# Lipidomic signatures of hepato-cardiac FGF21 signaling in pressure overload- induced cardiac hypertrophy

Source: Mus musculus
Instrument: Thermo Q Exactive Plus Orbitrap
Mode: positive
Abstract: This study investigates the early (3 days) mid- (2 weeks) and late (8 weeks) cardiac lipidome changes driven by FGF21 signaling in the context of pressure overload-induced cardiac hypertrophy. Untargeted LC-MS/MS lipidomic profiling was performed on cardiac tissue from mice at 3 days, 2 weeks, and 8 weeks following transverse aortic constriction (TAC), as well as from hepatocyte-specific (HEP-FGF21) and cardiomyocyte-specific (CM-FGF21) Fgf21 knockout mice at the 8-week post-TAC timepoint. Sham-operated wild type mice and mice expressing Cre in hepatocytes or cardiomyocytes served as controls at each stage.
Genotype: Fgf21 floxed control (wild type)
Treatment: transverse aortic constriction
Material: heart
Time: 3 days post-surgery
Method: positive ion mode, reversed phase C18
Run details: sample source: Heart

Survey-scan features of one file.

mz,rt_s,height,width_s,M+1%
529.440,838,6.1e4,8,-
918.694,839,5.0e5,8,63
856.678,839,3.5e5,9,66
624.629,839,1.8e5,18,41
372.274,839,1.2e5,125,-
792.606,839,7.4e4,7,-
680.480,840,4.9e5,59,-
736.543,840,3.8e5,60,53
804.705,840,3.4e5,7,28
180.102,840,1.0e5,200,-
782.604,840,7.6e4,4,-
209.117,840,6.5e4,17,-
227.200,840,6.3e4,72,-
760.622,841,4.5e5,6,45
841.715,841,4.2e5,6,54
473.264,841,1.8e5,71,39
184.073,843,6.5e5,6,-
537.535,843,6.5e5,63,36
640.588,843,3.8e5,6,-
596.609,843,2.2e5,41,45
873.753,843,2.1e5,5,-
540.535,843,1.4e5,62,-
838.182,843,1.2e5,5,-
236.164,843,6.2e4,48,-
844.678,843,1.1e6,9,53
785.620,843,7.8e5,5,-
818.664,843,7.0e5,9,54
666.603,843,5.6e5,5,47
828.684,843,5.5e5,5,54
639.659,843,2.5e5,64,-
774.633,843,1.6e5,5,-
844.660,843,1.5e5,6,-
339.289,843,1.3e5,5,-
626.647,843,1.0e5,63,-
746.642,843,9.2e4,6,-
684.203,843,6.8e4,37,-
876.647,845,4.5e5,5,55
922.659,845,1.6e5,11,50
784.622,845,1.4e5,12,-
589.567,845,1.2e5,44,52
550.628,847,4.5e5,64,39
575.503,847,2.3e5,4,-
866.660,847,8.3e4,9,-
749.750,847,1.4e6,4,47
670.611,847,1.2e6,4,-
706.682,847,1.1e6,4,-
894.695,847,2.5e5,7,53
372.237,847,8.1e4,74,-
584.473,847,6.5e4,73,-
785.670,847,6.4e4,18,-
654.639,849,2.9e5,6,36
772.274,849,1.7e5,5,-
874.653,849,9.4e4,16,-
269.211,849,6.2e4,68,-
332.243,849,6.2e4,15,-
666.651,850,1.3e6,5,-
828.648,850,2.5e5,7,-
158.154,850,1.8e5,293,-
834.679,852,8.4e5,4,-
802.633,852,4.8e5,7,52
794.687,852,4.1e5,4,-
577.519,852,1.3e5,5,-
728.604,852,8.7e4,31,-
896.712,853,6.1e4,12,-
852.648,854,7.3e5,3,56
874.630,854,1.7e5,3,-
878.664,854,1.1e5,3,-
870.695,854,1.3e6,10,55
749.750,854,1.2e6,3,51
706.683,854,1.0e6,3,47
692.667,854,5.8e5,3,44
707.703,854,5.0e5,3,49
763.729,854,1.2e5,9,-
818.720,855,4.1e5,7,28
892.677,855,1.1e5,8,59
839.699,856,1.2e5,5,58
764.525,856,7.8e4,6,-
269.226,857,1.3e5,3,-
656.583,858,1.1e5,7,-
828.648,859,5.1e5,4,49
906.260,859,3.6e5,4,78
850.630,859,1.2e5,4,-
1074.789,859,7.4e4,4,-
650.646,859,6.8e5,4,49
851.698,859,2.4e5,7,51
882.709,860,1.7e5,5,76
846.638,860,1.4e5,4,50
868.693,860,1.3e5,4,59
832.679,860,1.2e5,10,51
708.614,860,9.8e4,6,-
337.273,860,6.4e4,5,-
624.630,861,8.9e5,5,42
858.695,862,1.4e5,10,58
594.619,862,8.0e4,6,-
662.645,863,4.5e5,4,49
644.634,863,2.0e5,9,-
414.285,863,7.1e4,57,-
187.061,863,6.2e4,71,-
668.655,864,6.6e5,4,45
577.519,864,5.3e5,6,41
1028.789,864,4.3e5,6,58
1033.744,864,2.1e5,4,63
575.503,864,7.9e4,4,-
684.628,864,6.3e4,8,-
694.682,865,1.1e6,5,43
695.703,865,4.9e5,2,-
680.666,865,4.3e5,2,-
344.242,865,1.5e5,92,-
826.713,865,1.5e5,14,-
348.325,865,1.1e5,159,-
251.196,865,8.6e4,6,-
193.122,865,8.0e4,298,-
835.599,866,1.0e6,6,-
798.648,866,7.4e5,7,-
841.680,866,6.5e5,6,-
778.590,866,2.5e5,6,-
786.637,866,2.1e5,5,36
282.279,866,1.6e5,6,-
195.123,866,1.4e5,99,-
404.300,866,1.2e5,43,-
488.322,866,1.2e5,57,-
394.279,866,1.1e5,67,-
176.139,866,1.1e5,17,-
151.075,866,1.1e5,9,-
408.295,866,1.1e5,76,-
830.699,866,1.1e5,9,-
502.337,866,9.7e4,85,-
330.227,866,8.8e4,110,-
447.314,866,8.4e4,20,-
155.106,866,7.4e4,38,-
288.180,866,7.2e4,73,-
441.361,866,6.5e4,48,-
546.363,866,6.5e4,36,-
355.284,866,6.4e4,50,-
278.175,866,6.4e4,40,-
260.149,866,6.3e4,16,-
234.149,866,6.1e4,36,-
432.332,866,6.1e4,51,-
795.629,868,1.0e6,6,71
812.658,868,9.9e5,6,-
388.269,868,2.3e5,88,23
360.238,868,2.1e5,87,-
854.701,868,2.0e5,5,-
529.440,868,1.3e5,38,50
854.685,868,1.1e5,8,-
356.243,868,1.1e5,76,-
804.685,868,1.0e5,11,-
884.711,868,9.8e4,8,-
370.258,868,9.7e4,107,-
486.343,868,8.9e4,68,-
472.327,868,8.7e4,58,-
342.227,868,8.5e4,149,-
444.332,868,8.4e4,73,-
462.342,868,7.4e4,37,-
400.378,868,7.2e4,33,-
360.274,868,6.8e4,57,-
517.336,868,6.4e4,13,-
214.253,868,6.3e4,21,-
400.342,868,6.2e4,23,-
187.144,868,6.1e4,42,-
647.559,871,3.7e5,3,-
642.604,871,1.9e5,4,-
213.190,871,1.7e5,35,-
695.504,871,1.4e5,5,-
788.653,871,6.3e4,5,-
225.209,872,5.3e5,37,-
846.293,872,1.1e5,4,-
227.206,873,1.8e5,15,-
854.744,873,8.3e4,15,-
668.619,873,7.6e4,5,-
304.211,873,6.1e4,269,-
211.193,873,5.0e5,35,-
812.697,873,9.1e4,8,-
181.122,873,6.7e4,309,-
252.228,874,9.8e4,56,-
238.212,874,9.3e4,32,-
843.731,875,3.1e5,11,57
239.225,875,2.3e5,15,-
799.643,875,1.7e5,6,-
241.222,875,9.0e4,50,-
638.645,876,3.8e5,4,-
226.212,876,7.1e4,30,-
608.634,877,4.6e5,4,-
846.695,877,3.5e5,13,-
676.659,877,1.4e5,9,-
872.710,878,5.5e5,17,61
672.626,879,1.1e6,4,42
828.650,879,1.1e6,4,-
682.670,879,1.0e5,4,-
267.159,879,7.9e4,118,-
316.211,879,7.5e4,295,-
388.233,879,7.1e4,64,-
840.728,879,6.4e4,12,-
396.456,879,6.4e4,61,-
912.707,879,6.4e4,4,-
709.718,880,1.3e6,5,-
830.662,880,9.4e5,6,53
694.682,880,7.7e5,5,-
1030.782,880,2.8e5,6,-
1495.962,880,2.4e5,6,82
847.698,880,2.0e5,13,-
577.519,880,1.7e5,5,-
450.306,880,1.2e5,87,-
362.217,880,1.2e5,177,-
334.221,880,1.1e5,76,-
488.358,880,9.4e4,79,-
478.337,880,7.8e4,51,-
573.440,880,7.2e4,111,-
562.403,880,7.1e4,40,-
800.716,881,8.6e5,6,50
695.503,881,7.0e5,7,48
758.669,881,5.7e5,6,53
757.649,881,2.2e5,6,-
1006.788,881,2.1e5,4,-
744.653,881,1.7e5,6,-
732.616,881,1.4e5,6,-
366.248,881,1.3e5,182,-
862.691,881,1.3e5,19,65
332.207,881,1.1e5,9,-
430.280,881,1.1e5,87,-
473.377,881,1.0e5,22,-
520.348,881,1.0e5,85,-
518.332,881,1.0e5,57,-
446.275,881,8.7e4,76,-
726.660,881,8.3e4,11,-
504.316,881,7.8e4,50,-
246.242,881,7.6e4,110,-
518.369,881,7.6e4,36,-
685.617,881,7.5e4,6,-
378.212,881,7.4e4,60,-
475.288,881,7.2e4,64,-
372.310,881,6.7e4,40,-
318.227,881,6.4e4,57,-
816.649,881,6.3e4,15,-
406.243,881,6.2e4,64,-
794.620,882,5.6e5,4,-
515.424,882,2.9e5,40,37
793.613,882,2.5e5,4,-
488.395,882,9.6e4,25,-
348.201,882,8.4e4,57,-
428.300,882,7.8e4,72,-
488.300,882,7.4e4,10,-
476.285,882,7.3e4,37,-
516.353,882,6.6e4,35,-
374.290,882,6.5e4,77,-
536.343,882,6.3e4,5,-
347.313,882,6.2e4,90,-
1014.754,883,5.3e5,3,-
736.645,883,8.6e4,4,-
346.258,883,8.1e4,72,-
576.374,883,7.1e4,24,-
444.295,884,1.2e5,111,-
420.259,884,9.7e4,114,-
320.206,885,1.3e5,269,-
402.248,885,1.1e5,124,-
458.311,885,9.4e4,88,-
272.258,885,9.2e4,115,-
1438.973,886,5.2e5,6,86
621.487,886,4.5e5,9,38
1469.942,886,4.3e5,5,-
964.737,886,3.8e5,6,-
571.471,886,3.2e5,6,-
1462.971,886,2.6e5,6,-
1421.945,886,2.1e5,8,134
420.295,886,1.6e5,72,-
458.347,886,1.1e5,81,-
534.363,886,9.6e4,34,-
414.321,886,8.3e4,94,-
532.348,886,7.7e4,52,-
237.148,886,7.6e4,81,-
388.255,888,1.1e6,7,-
1488.987,888,1.0e6,8,78
882.711,888,8.7e5,7,46
1471.960,888,7.6e5,8,104
169.086,888,6.1e5,7,-
833.582,888,5.2e5,5,-
508.348,888,5.1e5,11,-
415.211,888,3.8e5,283,-
235.096,888,3.6e5,7,-
590.427,888,3.4e5,7,-
522.365,888,2.4e5,6,-
898.730,888,2.2e5,6,-
394.352,888,2.1e5,8,-
422.274,888,2.0e5,25,-
782.569,888,1.6e5,32,-
272.185,888,1.4e5,21,-
548.379,888,1.4e5,21,-
704.515,888,1.4e5,139,-
165.091,888,1.4e5,26,-
474.342,888,1.4e5,69,-
478.301,888,1.3e5,26,-
452.321,888,1.3e5,16,-
386.290,888,1.2e5,58,-
684.613,890,1.5e5,28,-
546.400,890,1.1e5,87,-
330.264,890,9.2e4,151,-
418.243,890,8.6e4,68,-
227.175,890,8.2e4,182,-
1083.816,892,4.0e5,10,-
696.686,892,2.1e5,8,-
226.180,892,1.7e5,200,-
734.569,892,1.2e5,38,-
779.593,892,9.3e4,16,-
310.310,892,7.9e4,14,-
914.722,894,1.0e6,6,68
673.518,894,8.9e5,10,50
815.699,894,6.9e5,39,-
806.568,894,5.3e5,31,48
627.524,894,4.3e5,6,-
501.408,894,3.8e5,8,37
788.673,894,3.6e5,20,49
888.707,894,2.4e5,14,58
787.604,894,1.3e5,35,-
722.506,894,1.2e5,12,-
762.660,894,1.2e5,14,-
759.572,894,1.0e5,33,-
759.637,894,8.1e4,10,-
547.471,896,9.5e5,8,38
1414.973,896,9.3e5,6,89
1397.947,896,6.1e5,4,-
906.754,896,3.2e5,8,-
835.603,896,2.7e5,31,-
794.644,896,2.4e5,8,-
792.552,896,1.4e5,19,-
416.264,896,1.1e5,121,-
496.420,896,9.7e4,23,-
378.211,896,8.0e4,10,-
814.690,898,3.8e5,14,-
811.603,898,1.1e5,10,-
336.200,898,1.1e5,16,-
219.137,898,8.2e4,8,-
966.728,899,9.7e5,10,-
1008.801,899,9.5e5,12,76
833.472,899,6.4e5,8,46
1112.861,899,4.8e5,14,-
1084.832,899,4.2e5,14,-
1058.815,899,3.9e5,17,77
577.518,899,2.1e5,6,-
802.688,899,1.9e5,23,-
1487.929,899,1.3e5,6,-
153.091,899,1.2e5,139,-
681.482,899,1.1e5,8,-
432.279,899,1.0e5,19,-
355.283,899,8.8e4,10,-
1482.019,901,5.2e5,6,-
850.498,901,4.4e5,8,39
851.482,901,3.7e5,8,-
369.350,901,3.5e5,6,-
839.695,901,3.3e5,16,-
1432.967,901,3.1e5,6,-
890.700,901,3.1e5,6,50
760.585,901,2.6e5,40,-
1087.851,901,2.3e5,23,-
758.568,901,2.1e5,34,-
228.195,901,1.4e5,359,-
267.158,901,1.0e5,12,-
197.117,901,8.7e4,10,-
982.785,902,1.4e6,8,65
940.714,902,1.2e6,6,-
634.539,902,7.8e5,12,46
916.714,902,6.2e5,10,55
712.644,902,2.9e5,8,-
874.725,902,1.7e5,9,-
648.461,902,1.4e5,21,-
179.106,902,1.3e5,116,-
334.185,902,1.2e5,45,-
900.740,902,8.8e4,6,-
1499.990,904,9.1e5,10,-
1007.780,904,2.4e5,10,-
1033.795,907,1.0e6,10,-
1048.830,907,9.9e5,13,-
904.738,907,8.4e5,15,69
764.676,907,5.8e5,6,-
587.503,907,5.5e5,9,-
675.535,907,1.7e5,12,-
274.164,907,1.1e5,21,-
842.711,907,1.1e5,11,-
1060.832,909,7.5e5,13,68
790.691,909,6.3e5,11,-
651.535,909,4.8e5,9,-
1088.862,909,4.0e5,13,-
832.737,909,1.8e5,15,-
502.410,909,1.3e5,15,-
529.439,909,1.0e5,15,-
430.388,909,1.0e5,23,-
432.259,909,9.9e4,100,-
181.122,909,8.2e4,23,-
958.785,911,7.5e5,8,79
1416.988,911,6.2e5,6,85
858.754,911,6.0e5,6,54
547.471,911,5.5e5,8,-
900.801,911,2.7e5,13,-
362.216,911,1.3e5,35,-
1078.876,913,1.3e6,11,84
980.769,913,6.3e5,13,-
930.754,913,4.9e5,23,-
227.127,913,1.4e5,103,-
748.542,913,1.1e5,138,-
168.102,913,9.9e4,150,-
884.770,915,9.5e5,8,62
